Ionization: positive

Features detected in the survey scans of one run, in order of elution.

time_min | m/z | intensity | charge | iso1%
2.82 | 866.949 | 2.0e4 | 2 | 93
2.82 | 593.313 | 1.1e4 | 2 | 53
2.82 | 513.305 | 6.3e3 | 2 | 46
2.82 | 771.419 | 6.1e3 | - | -
2.82 | 772.412 | 5.8e3 | - | -
2.82 | 598.282 | 5.5e3 | 3 | 121
2.82 | 273.951 | 4.9e3 | - | -
2.82 | 453.207 | 4.4e3 | - | -
2.82 | 878.440 | 4.2e3 | - | -
2.82 | 218.977 | 4.1e3 | - | -
2.82 | 443.718 | 2.0e4 | - | -
2.82 | 434.736 | 1.3e4 | - | -
2.82 | 585.633 | 1.2e4 | 3 | 103
2.82 | 519.780 | 8.2e3 | 2 | 72
2.82 | 430.229 | 8.0e3 | - | -
2.82 | 603.601 | 6.2e3 | 3 | 107
2.82 | 568.295 | 5.6e3 | - | -
2.82 | 577.284 | 5.3e3 | - | -
2.83 | 561.320 | 2.2e4 | - | -
2.83 | 351.230 | 2.2e4 | 2 | 38
2.83 | 521.781 | 1.1e4 | 2 | 59
2.83 | 583.307 | 7.4e3 | - | -
2.83 | 446.729 | 6.9e3 | - | -
2.83 | 701.452 | 4.3e3 | - | -
2.83 | 358.726 | 4.1e3 | - | -
2.83 | 747.908 | 2.5e4 | 2 | 75
2.83 | 670.321 | 1.9e4 | 2 | 69
2.83 | 511.594 | 1.5e4 | 3 | 78
2.83 | 576.622 | 1.5e4 | 3 | 92
2.83 | 255.945 | 1.1e4 | - | -
2.83 | 682.359 | 1.1e4 | 2 | 61
2.83 | 300.139 | 8.5e3 | - | -
2.83 | 493.278 | 8.5e3 | - | -
2.83 | 492.942 | 5.2e3 | - | -
2.83 | 442.204 | 4.7e3 | - | -
2.83 | 493.478 | 4.5e3 | - | -
2.84 | 499.612 | 1.7e4 | 1 | 20
2.84 | 585.812 | 1.4e4 | 2 | 86
2.84 | 459.279 | 8.5e3 | - | -
2.84 | 459.869 | 7.7e3 | 3 | 61
2.84 | 383.950 | 7.4e3 | 2 | 46
2.84 | 682.856 | 7.3e3 | 2 | 51
2.84 | 384.201 | 7.2e3 | - | -
2.84 | 471.941 | 6.6e3 | - | -
2.84 | 472.283 | 4.7e3 | - | -
2.84 | 767.382 | 4.1e3 | - | -
2.84 | 589.273 | 4.1e3 | 3 | 73
2.84 | 497.236 | 4.1e3 | - | -
2.84 | 451.992 | 1.0e4 | - | -
2.84 | 601.986 | 9.5e3 | 3 | 113
2.84 | 376.561 | 9.4e3 | 3 | 68
2.84 | 564.337 | 8.9e3 | 2 | 57
2.84 | 441.269 | 7.8e3 | 2 | 59
2.84 | 236.999 | 4.5e3 | - | -
2.85 | 431.998 | 1.7e4 | - | -
2.85 | 451.743 | 1.1e4 | 2 | 53
2.85 | 597.989 | 9.5e3 | 1 | 33
2.85 | 513.611 | 8.0e3 | 3 | 74
2.85 | 308.483 | 7.5e3 | - | -
2.85 | 299.495 | 6.2e3 | 2 | 41
2.85 | 625.820 | 5.5e3 | - | -
2.85 | 459.991 | 4.4e3 | - | -
2.85 | 623.823 | 9.2e3 | 2 | 63
2.85 | 727.339 | 6.3e3 | 2 | 75
2.86 | 554.267 | 7.1e3 | 3 | 100
2.86 | 565.601 | 5.6e3 | - | -
2.86 | 454.573 | 5.5e3 | - | -
2.86 | 328.474 | 4.1e3 | - | -
2.87 | 629.850 | 2.9e4 | 2 | 61
2.87 | 481.221 | 2.8e4 | 2 | 42
2.87 | 333.798 | 2.5e4 | 3 | 51
2.87 | 479.230 | 1.2e4 | - | -
2.87 | 492.206 | 9.3e3 | 2 | 64
2.87 | 454.244 | 8.2e3 | - | -
2.87 | 519.166 | 7.8e3 | 2 | 57
2.87 | 346.447 | 6.6e3 | 3 | 58
2.87 | 432.885 | 5.9e3 | - | -
2.87 | 450.653 | 5.7e3 | - | -
2.87 | 491.255 | 5.6e3 | 2 | 69
2.87 | 408.187 | 4.9e3 | - | -
2.87 | 470.252 | 2.6e4 | - | -
2.87 | 804.363 | 2.4e4 | 2 | 89
2.87 | 322.553 | 1.9e4 | - | -
2.87 | 566.041 | 1.7e4 | 2 | 38
2.87 | 796.380 | 1.6e4 | 2 | 96
2.87 | 531.255 | 1.6e4 | 3 | 96
2.87 | 501.603 | 1.5e4 | - | -
2.87 | 478.987 | 1.4e4 | 2 | 49
2.87 | 403.437 | 1.4e4 | - | -
2.87 | 479.241 | 1.3e4 | - | -
2.87 | 399.191 | 1.1e4 | - | -
2.87 | 663.331 | 1.1e4 | - | -
2.87 | 638.312 | 9.8e3 | 3 | 86
2.87 | 815.352 | 9.7e3 | 2 | 88
2.87 | 442.890 | 9.6e3 | 3 | 42
2.87 | 322.758 | 8.6e3 | - | -
2.87 | 937.988 | 7.8e3 | 2 | 99
2.87 | 543.903 | 7.8e3 | 3 | 98
2.87 | 541.904 | 6.6e3 | 3 | 81
2.87 | 594.800 | 6.5e3 | 2 | 59
